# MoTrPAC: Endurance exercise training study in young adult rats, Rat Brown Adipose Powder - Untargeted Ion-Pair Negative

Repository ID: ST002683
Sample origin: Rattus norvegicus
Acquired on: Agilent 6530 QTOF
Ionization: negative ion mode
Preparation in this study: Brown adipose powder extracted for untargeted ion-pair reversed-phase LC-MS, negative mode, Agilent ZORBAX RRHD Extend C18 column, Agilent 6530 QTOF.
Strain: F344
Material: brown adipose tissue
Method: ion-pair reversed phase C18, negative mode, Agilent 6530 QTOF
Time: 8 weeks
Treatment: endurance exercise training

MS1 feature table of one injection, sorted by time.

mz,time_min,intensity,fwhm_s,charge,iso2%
616.924,0.18,2.7e3,6,-,-
600.953,0.23,2.3e3,24,-,-
442.970,0.37,2.1e3,23,-,-
638.969,0.43,2.5e3,24,-,-
368.921,0.50,2.4e3,25,-,-
574.955,0.57,3.2e3,36,-,-
562.986,0.57,2.1e3,18,-,-
640.956,0.65,2.1e3,12,-,-
618.923,0.72,2.6e3,33,-,-
638.972,0.73,2.1e3,18,-,-
452.915,0.80,2.4e3,23,-,-
1037.931,0.88,4.0e3,25,-,-
558.955,0.88,2.7e3,5,-,-
458.971,0.92,2.0e3,21,-,-
622.973,0.93,2.7e3,50,-,-
216.854,0.95,4.1e3,15,-,-
143.990,1.00,1.1e4,3,-,-
704.985,1.00,7.0e3,3,-,-
520.961,1.00,4.5e3,5,-,-
1054.974,1.02,4.2e3,5,-,-
127.001,1.02,3.9e3,4,-,-
1173.965,1.03,6.1e3,7,-,-
381.017,1.07,1.2e4,4,-,-
1018.954,1.07,9.2e3,4,-,-
465.021,1.07,6.8e3,5,-,-
840.965,1.07,5.8e3,4,-,-
758.961,1.07,5.5e3,5,-,-
823.996,1.07,5.4e3,6,-,-
479.999,1.07,5.3e3,4,-,-
1020.950,1.07,4.7e3,5,-,-
856.941,1.07,4.2e3,5,-,-
1118.932,1.07,3.4e3,4,-,-
981.040,1.07,3.1e3,5,-,-
1182.960,1.08,6.2e3,7,-,-
1034.939,1.08,5.4e3,5,-,-
772.939,1.08,4.7e3,5,-,-
952.933,1.08,4.5e3,5,-,-
1036.928,1.08,3.5e3,7,-,-
202.034,1.08,3.4e3,4,-,-
217.009,1.08,3.4e3,5,-,-
1025.474,1.08,2.8e3,5,-,-
1172.875,1.10,1.2e4,5,-,-
826.880,1.10,9.5e3,5,-,-
1073.958,1.10,9.0e3,7,-,-
798.930,1.10,8.9e3,7,-,-
1090.870,1.10,8.9e3,5,-,-
1171.937,1.10,8.5e3,9,1,-
1006.865,1.10,8.4e3,5,-,-
912.020,1.10,8.3e3,5,-,-
1130.942,1.10,8.2e3,4,1,-
1092.002,1.10,8.0e3,5,-,-
700.951,1.10,7.9e3,10,-,-
992.946,1.10,7.9e3,5,-,-
1163.952,1.10,7.9e3,6,1,55
1081.951,1.10,7.8e3,5,1,-
1089.934,1.10,7.7e3,5,2,-
991.952,1.10,7.6e3,5,-,-
1048.935,1.10,7.1e3,6,-,-
1179.932,1.10,7.1e3,5,1,78
1032.961,1.10,6.9e3,7,2,-
1187.918,1.10,6.7e3,7,-,-
1114.963,1.10,6.6e3,5,1,-
896.909,1.10,6.5e3,8,-,-
548.915,1.10,6.0e3,5,-,-
1007.931,1.10,5.6e3,4,1,-
1065.973,1.10,5.6e3,5,1,35
1097.927,1.10,5.5e3,7,-,-
1186.852,1.10,5.5e3,4,-,-
227.108,1.10,5.5e3,5,-,-
1196.967,1.10,5.5e3,5,1,-
1172.445,1.10,5.4e3,4,2,-
999.945,1.10,5.3e3,5,1,57
1123.451,1.10,5.1e3,6,1,-
716.925,1.10,5.0e3,8,-,-
828.879,1.10,5.0e3,5,-,-
646.896,1.10,4.9e3,5,-,-
1164.455,1.10,4.7e3,5,2,-
950.952,1.10,4.6e3,5,1,-
983.971,1.10,4.6e3,5,1,-
1131.442,1.10,4.5e3,4,2,-
924.863,1.10,4.4e3,4,-,-
1139.433,1.10,4.3e3,5,-,-
1041.448,1.10,4.2e3,4,-,-
1180.436,1.10,4.2e3,7,2,-
1016.915,1.10,4.1e3,5,-,-
1082.454,1.10,4.1e3,5,2,-
814.905,1.10,4.1e3,5,-,-
452.934,1.10,4.0e3,5,-,-
767.062,1.10,3.9e3,5,-,-
1076.025,1.10,3.9e3,5,-,-
1016.983,1.10,3.8e3,8,1,-
505.072,1.10,3.8e3,5,-,-
685.057,1.10,3.8e3,5,-,-
307.037,1.10,3.7e3,5,-,-
1188.425,1.10,3.4e3,5,-,-
832.015,1.10,3.4e3,5,-,-
158.995,1.10,3.3e3,5,-,-
967.929,1.10,3.3e3,4,-,-
389.042,1.10,3.3e3,5,-,-
947.045,1.10,3.2e3,5,-,-
